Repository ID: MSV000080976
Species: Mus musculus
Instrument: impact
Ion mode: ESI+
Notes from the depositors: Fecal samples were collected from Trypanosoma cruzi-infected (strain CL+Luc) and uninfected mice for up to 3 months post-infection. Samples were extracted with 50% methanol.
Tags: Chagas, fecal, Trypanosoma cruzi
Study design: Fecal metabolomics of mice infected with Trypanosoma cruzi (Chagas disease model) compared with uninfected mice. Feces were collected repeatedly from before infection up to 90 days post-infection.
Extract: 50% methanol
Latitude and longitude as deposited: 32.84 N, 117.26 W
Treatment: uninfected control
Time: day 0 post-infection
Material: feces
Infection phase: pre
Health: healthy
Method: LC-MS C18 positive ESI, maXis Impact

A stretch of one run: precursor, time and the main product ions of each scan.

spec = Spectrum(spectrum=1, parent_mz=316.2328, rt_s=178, peaks={72.0867: 60, 86.1020: 100, 110.0762: 28, 116.0750: 43, 120.0853: 23, 130.0914: 20, 159.1171: 82, 171.1534: 42, 173.1325: 98, 231.0792: 31, 239.1541: 19, 259.1224: 27, 277.1322: 70, 302.1267: 31})

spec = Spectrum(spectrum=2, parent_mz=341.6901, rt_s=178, peaks={70.0710: 17, 84.0860: 13, 86.1022: 58, 110.0762: 100, 116.0750: 20, 129.1062: 15, 136.0803: 14, 141.1058: 28, 155.1217: 22, 156.0804: 17, 162.0594: 38, 183.1161: 23, 200.1422: 27, 201.1279: 25})

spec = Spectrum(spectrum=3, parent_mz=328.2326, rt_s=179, peaks={70.0714: 16, 84.0862: 17, 86.1019: 71, 103.0593: 12, 110.0761: 29, 116.0754: 50, 120.0855: 100, 129.1070: 13, 130.0902: 16, 136.0807: 19, 173.1325: 11, 185.1687: 33, 187.1482: 21, 280.1685: 13})

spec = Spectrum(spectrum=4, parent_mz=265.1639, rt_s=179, peaks={70.0713: 6, 72.0869: 13, 103.0591: 10, 110.0763: 3, 116.0753: 18, 120.0855: 100, 121.0887: 9, 166.0902: 4})

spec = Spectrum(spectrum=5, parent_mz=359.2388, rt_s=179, peaks={84.0497: 45, 86.1022: 55, 110.0755: 20, 129.0701: 25, 129.1066: 22, 138.0956: 28, 155.1224: 23, 182.1324: 72, 183.1169: 100, 196.1479: 66, 197.1325: 64, 200.1431: 36, 201.1279: 19, 214.1590: 29})

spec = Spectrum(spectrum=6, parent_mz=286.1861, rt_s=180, peaks={70.0705: 18, 72.0854: 10, 84.0861: 12, 86.1021: 100, 110.0762: 23, 116.0752: 73, 120.0848: 19, 129.1067: 28, 130.0913: 11, 143.1222: 76, 147.1175: 10, 156.0833: 7, 159.0947: 7, 214.1011: 15})

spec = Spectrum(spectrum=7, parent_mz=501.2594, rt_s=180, peaks={70.0706: 19, 86.1020: 25, 110.0761: 81, 136.0804: 17, 166.1012: 91, 187.1118: 17, 194.0967: 19, 195.0912: 33, 201.1272: 17, 211.1222: 50, 239.1172: 100, 240.1197: 20, 263.1423: 63, 483.2368: 24})

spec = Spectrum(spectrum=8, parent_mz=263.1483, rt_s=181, peaks={70.0714: 6, 72.0866: 2, 93.0750: 2, 103.0592: 11, 110.0759: 2, 116.0755: 23, 120.0855: 100, 121.0884: 7})

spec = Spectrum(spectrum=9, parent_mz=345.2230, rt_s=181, peaks={72.0871: 28, 86.1017: 78, 127.0911: 61, 129.1073: 19, 130.0905: 25, 132.1065: 21, 141.1069: 100, 152.0753: 33, 155.1222: 27, 169.1018: 49, 183.1169: 24, 186.1277: 97, 200.1421: 27, 201.1277: 43})

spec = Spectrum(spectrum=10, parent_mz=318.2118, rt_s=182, peaks={72.0868: 15, 86.1022: 26, 102.0964: 14, 110.0766: 5, 114.0956: 15, 116.0749: 8, 120.0851: 9, 123.1214: 4, 128.1111: 5, 143.1233: 7, 159.1174: 100, 173.1324: 31, 187.1122: 5, 239.1535: 7})

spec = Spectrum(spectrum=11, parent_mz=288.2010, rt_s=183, peaks={70.0708: 2, 72.0870: 34, 84.0861: 2, 86.1020: 23, 110.0764: 3, 116.0757: 6, 129.1070: 100, 130.1097: 7, 132.1065: 7, 143.1222: 18, 157.1014: 5})

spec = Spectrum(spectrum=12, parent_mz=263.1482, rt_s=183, peaks={70.0716: 6, 93.0751: 2, 103.0594: 13, 116.0756: 27, 120.0856: 100, 121.0885: 5})

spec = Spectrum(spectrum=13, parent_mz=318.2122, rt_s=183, peaks={72.0863: 23, 84.0868: 25, 86.1021: 75, 102.0966: 29, 110.0765: 21, 114.0965: 18, 116.0762: 32, 120.0855: 40, 129.1072: 20, 130.0907: 29, 143.1228: 20, 159.1176: 100, 173.1322: 73, 239.1539: 18})

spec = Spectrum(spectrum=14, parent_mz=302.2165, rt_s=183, peaks={72.0870: 51, 86.1022: 59, 110.0768: 11, 118.0917: 7, 120.0852: 6, 129.1073: 6, 132.1061: 9, 143.1226: 100, 144.1247: 6, 147.1161: 6, 157.1382: 22, 171.1163: 8, 195.0967: 10, 231.1734: 6})

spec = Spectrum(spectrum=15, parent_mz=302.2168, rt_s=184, peaks={72.0871: 61, 84.0860: 9, 86.1022: 93, 110.0765: 17, 118.0912: 6, 120.0853: 7, 129.1071: 8, 132.1065: 10, 143.1227: 100, 156.0813: 8, 157.1382: 51, 171.1181: 10, 195.0969: 13, 231.1737: 8})

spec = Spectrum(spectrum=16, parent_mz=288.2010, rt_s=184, peaks={70.0712: 5, 72.0874: 38, 84.0856: 6, 86.1019: 34, 110.0759: 12, 116.0759: 10, 120.0855: 13, 129.1071: 100, 130.1086: 8, 132.1068: 14, 143.1227: 20, 156.0830: 5, 157.1021: 7, 170.1002: 12})

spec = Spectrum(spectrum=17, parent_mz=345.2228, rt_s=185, peaks={72.0871: 44, 86.1017: 54, 127.0916: 25, 129.1074: 22, 141.1071: 41, 142.0904: 33, 166.0915: 37, 169.1022: 33, 186.1274: 19, 187.1120: 100, 200.1434: 19, 201.1284: 19, 212.0950: 36, 229.1226: 28})

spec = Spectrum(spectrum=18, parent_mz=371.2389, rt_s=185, peaks={70.0717: 22, 72.0869: 41, 84.0871: 17, 86.1020: 36, 110.0761: 24, 116.0754: 100, 120.0855: 15, 129.1071: 51, 136.0809: 22, 147.1169: 20, 157.1015: 72, 169.1389: 16, 187.1471: 20, 215.1432: 15})

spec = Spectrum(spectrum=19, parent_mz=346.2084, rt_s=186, peaks={72.0872: 27, 86.1019: 33, 127.0914: 21, 132.1071: 13, 141.1066: 20, 142.0907: 32, 156.1062: 9, 166.0906: 13, 169.1017: 21, 183.1165: 9, 187.1122: 100, 201.1269: 42, 212.0962: 13, 229.1202: 9})

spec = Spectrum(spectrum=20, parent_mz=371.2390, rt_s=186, peaks={70.0707: 22, 72.0875: 53, 86.1020: 46, 110.0758: 39, 116.0754: 100, 120.0840: 38, 129.1068: 62, 130.0929: 23, 136.0800: 31, 146.0638: 17, 147.1172: 35, 157.1017: 72, 187.1489: 35, 215.1436: 17})

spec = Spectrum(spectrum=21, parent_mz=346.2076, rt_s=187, peaks={72.0870: 55, 86.1018: 81, 110.0760: 18, 127.0915: 18, 132.1068: 41, 141.1067: 30, 142.0920: 25, 156.1063: 19, 166.0911: 21, 169.1016: 27, 187.1114: 88, 201.1271: 100, 212.0954: 24, 247.1319: 28})

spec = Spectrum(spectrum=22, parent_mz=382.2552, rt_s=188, peaks={86.1019: 12, 110.0761: 100, 120.0858: 13, 129.1073: 6, 136.0806: 9, 138.0706: 7, 146.0648: 41, 147.1168: 5, 173.1325: 6, 178.1379: 33, 192.0694: 23, 223.1589: 50, 224.1635: 6, 251.1544: 15})

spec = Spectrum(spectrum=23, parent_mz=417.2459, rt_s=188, peaks={72.0873: 29, 86.1021: 91, 102.0599: 23, 110.0762: 22, 129.1072: 26, 130.0921: 21, 136.0804: 37, 141.0713: 29, 143.1225: 65, 159.0813: 49, 171.1167: 28, 173.1326: 100, 187.0755: 40, 201.1277: 44})

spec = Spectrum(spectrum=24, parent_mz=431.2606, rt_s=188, peaks={72.0870: 53, 86.1022: 91, 110.0759: 33, 129.1062: 46, 143.1221: 32, 147.1166: 27, 157.1378: 30, 173.0968: 65, 185.1702: 32, 186.1279: 30, 187.1119: 100, 201.0910: 52, 201.1277: 30, 215.1060: 54})

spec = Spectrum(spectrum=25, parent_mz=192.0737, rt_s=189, peaks={91.0599: 3, 118.0694: 6, 128.0541: 50, 129.0538: 4, 132.0490: 12, 146.0645: 100, 147.0681: 7})

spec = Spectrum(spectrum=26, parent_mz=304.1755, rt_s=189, peaks={72.0868: 19, 86.1022: 14, 110.0762: 11, 130.0697: 7, 132.0858: 13, 132.1057: 9, 143.1216: 11, 144.0853: 15, 146.0646: 39, 159.0964: 36, 170.0635: 9, 188.0745: 100, 189.0785: 10, 205.1006: 9})

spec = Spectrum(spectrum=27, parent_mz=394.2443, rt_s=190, peaks={70.0716: 20, 72.0866: 18, 86.1018: 100, 110.0758: 9, 120.0855: 38, 129.1073: 8, 136.0802: 52, 165.0581: 12, 167.0862: 8, 182.0863: 18, 185.1693: 69, 213.1632: 9, 279.1370: 55, 281.1530: 7})

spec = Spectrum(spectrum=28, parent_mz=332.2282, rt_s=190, peaks={72.0871: 37, 74.0661: 14, 86.1017: 100, 110.0760: 12, 120.0858: 20, 123.0481: 22, 128.1109: 16, 132.1064: 21, 173.1329: 33, 185.1694: 41, 187.1483: 18, 201.1264: 8, 231.1724: 12, 233.1536: 32})

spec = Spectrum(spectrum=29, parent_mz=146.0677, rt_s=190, peaks={77.0445: 3, 91.0589: 16, 95.0544: 4, 101.0432: 4, 105.0499: 7, 117.0615: 8, 118.0693: 7, 119.0542: 4, 128.0541: 100, 129.0506: 30, 130.0468: 4, 146.0647: 36})

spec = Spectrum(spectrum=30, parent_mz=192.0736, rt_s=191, peaks={91.0598: 2, 104.0547: 2, 118.0700: 6, 128.0541: 49, 129.0549: 4, 132.0490: 18, 146.0646: 100, 147.0677: 7})

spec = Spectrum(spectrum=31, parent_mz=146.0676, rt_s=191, peaks={75.0284: 2, 77.0446: 3, 91.0597: 17, 95.0541: 3, 101.0436: 4, 103.0589: 2, 105.0496: 7, 117.0617: 9, 118.0699: 6, 119.0545: 3, 128.0541: 100, 129.0511: 33, 130.0477: 6, 146.0643: 36})

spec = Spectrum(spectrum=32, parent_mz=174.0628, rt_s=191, peaks={77.0457: 2, 91.0598: 10, 104.0544: 14, 105.0498: 4, 117.0614: 6, 118.0694: 9, 128.0541: 100, 129.0523: 14, 130.0482: 2, 132.0484: 35, 133.0533: 3, 146.0646: 82, 147.0682: 5})

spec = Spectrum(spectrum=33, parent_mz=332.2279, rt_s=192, peaks={72.0871: 68, 74.0664: 33, 86.1018: 100, 110.0749: 31, 120.0858: 70, 123.0490: 30, 127.0910: 99, 128.1117: 56, 132.1065: 44, 173.1317: 70, 175.0923: 34, 185.1680: 40, 187.1470: 44, 233.1526: 76})

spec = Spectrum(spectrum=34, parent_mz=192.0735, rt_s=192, peaks={91.0596: 2, 104.0543: 2, 118.0698: 5, 128.0541: 49, 129.0547: 4, 132.0490: 19, 146.0645: 100, 147.0677: 6})

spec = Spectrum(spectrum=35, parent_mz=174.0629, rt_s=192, peaks={91.0593: 8, 95.0545: 3, 104.0548: 13, 105.0502: 5, 117.0632: 4, 118.0696: 6, 128.0543: 100, 129.0509: 13, 132.0487: 35, 133.0525: 4, 146.0645: 78, 147.0674: 7})

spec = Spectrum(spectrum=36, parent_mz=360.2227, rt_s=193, peaks={70.0714: 35, 72.0861: 47, 86.1020: 100, 102.0597: 31, 110.0755: 31, 116.0757: 24, 120.0855: 84, 132.1066: 62, 143.1219: 25, 185.1700: 24, 197.1323: 56, 201.1273: 61, 243.1379: 61, 247.1152: 24})

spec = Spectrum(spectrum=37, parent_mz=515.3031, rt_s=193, peaks={72.0867: 49, 86.1022: 39, 110.0763: 53, 169.1372: 53, 171.1540: 89, 197.1325: 49, 199.1482: 32, 201.1278: 35, 247.1311: 38, 279.1682: 77, 292.1429: 48, 361.2011: 43, 389.1967: 100, 390.2002: 31})

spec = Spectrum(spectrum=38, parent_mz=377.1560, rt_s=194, peaks={86.1010: 3, 120.0855: 6, 129.1067: 2, 159.0944: 3, 172.0911: 17, 173.0937: 2, 198.0693: 3, 200.0858: 7, 216.0804: 9, 243.0911: 100, 244.0937: 12, 359.1384: 5})

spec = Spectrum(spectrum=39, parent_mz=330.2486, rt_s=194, peaks={70.0720: 13, 72.0872: 34, 86.1019: 100, 110.0761: 7, 120.0856: 7, 136.0809: 6, 147.1172: 7, 169.1375: 16, 185.1693: 49, 201.1264: 6, 213.1631: 7, 215.1421: 8, 217.1575: 11, 231.1735: 10})

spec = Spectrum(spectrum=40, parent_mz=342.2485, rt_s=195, peaks={70.0710: 12, 84.0866: 8, 86.1020: 100, 87.1056: 7, 110.0764: 12, 116.0754: 77, 120.0861: 10, 129.1070: 6, 136.0793: 8, 156.0808: 5, 199.1850: 41, 201.1280: 4, 229.1584: 16, 253.1579: 5})

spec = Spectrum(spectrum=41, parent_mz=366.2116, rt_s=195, peaks={72.0870: 10, 86.1020: 13, 110.0756: 19, 120.0852: 17, 128.1120: 18, 129.1073: 16, 130.0687: 18, 132.0852: 26, 136.0800: 54, 144.0849: 29, 159.0963: 85, 162.0599: 12, 170.0642: 16, 173.1328: 100})

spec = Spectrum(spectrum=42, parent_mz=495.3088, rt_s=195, peaks={100.0809: 12, 112.1173: 25, 129.1439: 16, 155.1225: 37, 225.0948: 25, 253.0898: 11, 350.1782: 15, 421.2138: 38, 422.2184: 11, 452.2565: 33, 466.2719: 100, 467.2757: 37, 478.2720: 44, 479.2751: 16})

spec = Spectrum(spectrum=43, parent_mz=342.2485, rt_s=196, peaks={70.0700: 7, 84.0858: 10, 86.1019: 100, 110.0765: 19, 116.0756: 74, 120.0854: 14, 129.1067: 9, 130.0909: 7, 136.0799: 16, 142.1286: 7, 143.1243: 8, 187.1473: 21, 199.1852: 42, 229.1585: 16})

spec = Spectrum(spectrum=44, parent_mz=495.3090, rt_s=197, peaks={100.0809: 16, 112.1171: 24, 129.1432: 19, 155.1222: 40, 225.0945: 29, 253.0899: 13, 271.0996: 11, 350.1773: 20, 421.2139: 39, 452.2563: 30, 466.2719: 100, 467.2751: 35, 478.2722: 45, 479.2752: 15})

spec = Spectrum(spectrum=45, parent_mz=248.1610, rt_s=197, peaks={84.0868: 18, 91.0596: 11, 107.0541: 11, 112.1170: 23, 113.0751: 10, 119.0538: 8, 120.0617: 11, 131.0540: 10, 155.1225: 57, 179.0901: 7, 182.0767: 8, 210.0709: 15, 225.0946: 100, 226.0976: 12})

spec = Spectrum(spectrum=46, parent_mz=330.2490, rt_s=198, peaks={72.0870: 86, 84.0862: 5, 86.1019: 39, 110.0761: 13, 120.0857: 8, 128.1113: 7, 132.1066: 13, 147.1178: 5, 171.1533: 100, 172.1565: 11, 173.1327: 49, 185.1689: 10, 199.1487: 14, 231.1738: 24})

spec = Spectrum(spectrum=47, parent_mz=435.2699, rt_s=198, peaks={72.0869: 35, 86.1019: 95, 120.0852: 31, 129.1071: 38, 147.1174: 32, 159.0954: 36, 173.1330: 37, 185.1691: 97, 199.1119: 72, 204.1374: 58, 215.1423: 32, 227.1065: 100, 318.1813: 47, 431.2613: 30})

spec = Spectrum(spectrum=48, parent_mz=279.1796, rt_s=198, peaks={69.0762: 6, 86.1020: 100, 87.1050: 5, 103.0594: 3, 120.0854: 51, 121.0886: 4, 131.0538: 3, 149.0647: 2, 166.0905: 11, 191.0753: 2})

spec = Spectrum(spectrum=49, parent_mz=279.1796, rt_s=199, peaks={69.0763: 8, 86.1021: 100, 87.1054: 5, 103.0592: 4, 110.0770: 2, 120.0857: 52, 121.0901: 5, 166.0907: 11, 191.0752: 4})

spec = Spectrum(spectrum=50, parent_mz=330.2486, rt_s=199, peaks={72.0869: 89, 86.1018: 27, 110.0751: 4, 120.0859: 5, 128.1125: 4, 129.1072: 4, 132.1061: 13, 147.1187: 3, 171.1535: 100, 172.1573: 10, 173.1329: 16, 185.1700: 10, 199.1492: 10, 231.1740: 19})

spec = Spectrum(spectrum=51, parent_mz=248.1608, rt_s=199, peaks={84.0868: 18, 91.0597: 11, 107.0550: 11, 110.0762: 10, 112.1164: 20, 113.0760: 10, 120.0611: 12, 131.0543: 14, 155.1223: 51, 179.0900: 8, 207.0858: 9, 210.0718: 15, 225.0944: 100, 226.0975: 14})

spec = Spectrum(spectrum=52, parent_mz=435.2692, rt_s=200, peaks={70.0714: 27, 86.1020: 100, 110.0752: 43, 120.0848: 77, 129.1067: 52, 136.0806: 27, 147.1172: 38, 159.0954: 43, 173.1328: 28, 185.1691: 61, 199.1121: 51, 204.1381: 34, 215.1429: 50, 227.1068: 60})

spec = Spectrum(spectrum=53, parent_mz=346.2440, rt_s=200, peaks={74.0662: 6, 86.1020: 32, 101.0763: 12, 124.1162: 4, 126.1325: 3, 142.1270: 21, 143.1230: 9, 169.1368: 4, 187.1481: 100, 188.1522: 7, 215.1431: 3, 245.1902: 2})

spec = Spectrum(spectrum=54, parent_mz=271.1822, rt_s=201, peaks={84.0856: 16, 107.0542: 100, 112.1165: 35, 113.0761: 9, 133.0688: 8, 135.0491: 16, 148.0553: 8, 150.0717: 50, 151.0784: 8, 155.1224: 50, 163.0797: 21, 165.0956: 21, 191.0747: 39, 206.1230: 13})

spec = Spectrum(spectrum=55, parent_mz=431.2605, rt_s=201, peaks={70.0714: 26, 86.1021: 100, 110.0767: 21, 120.0857: 25, 129.1067: 22, 132.1063: 30, 136.0804: 23, 143.1226: 38, 159.0957: 25, 173.1328: 77, 187.1484: 22, 201.1270: 41, 215.1428: 54, 229.1583: 54})

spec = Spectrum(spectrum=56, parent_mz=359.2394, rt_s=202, peaks={70.0710: 13, 86.1020: 100, 120.0855: 21, 129.1068: 14, 132.1061: 23, 141.1068: 62, 155.1224: 65, 159.0961: 16, 166.0905: 26, 183.1166: 49, 188.0744: 33, 200.1432: 86, 201.1266: 33, 212.0956: 19})

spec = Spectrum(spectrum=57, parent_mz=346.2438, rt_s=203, peaks={74.0661: 4, 84.0865: 5, 86.1019: 33, 101.0760: 8, 110.0767: 7, 120.0859: 8, 130.0914: 4, 142.1273: 16, 143.1218: 13, 169.1387: 5, 187.1482: 100, 188.1506: 7, 199.1840: 5, 215.1438: 4})

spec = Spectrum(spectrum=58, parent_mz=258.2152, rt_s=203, peaks={70.0722: 5, 84.0867: 5, 86.1010: 6, 95.0910: 5, 103.0587: 7, 110.0769: 9, 120.0856: 14, 123.1216: 3, 130.0920: 4, 158.1193: 4, 222.1885: 38, 223.1917: 7, 240.1995: 100, 241.2027: 15})

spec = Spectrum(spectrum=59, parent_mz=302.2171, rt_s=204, peaks={69.0764: 4, 75.0616: 3, 86.1019: 94, 87.1055: 5, 110.0754: 2, 120.0855: 2, 132.1065: 13, 143.1224: 100, 144.1257: 6, 171.1171: 4, 189.1273: 4})

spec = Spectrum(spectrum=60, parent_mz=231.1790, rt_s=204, peaks={72.0871: 100, 86.1019: 17, 105.0742: 2, 120.0834: 4, 121.1060: 2, 132.1053: 12, 205.1024: 4, 213.0941: 2})
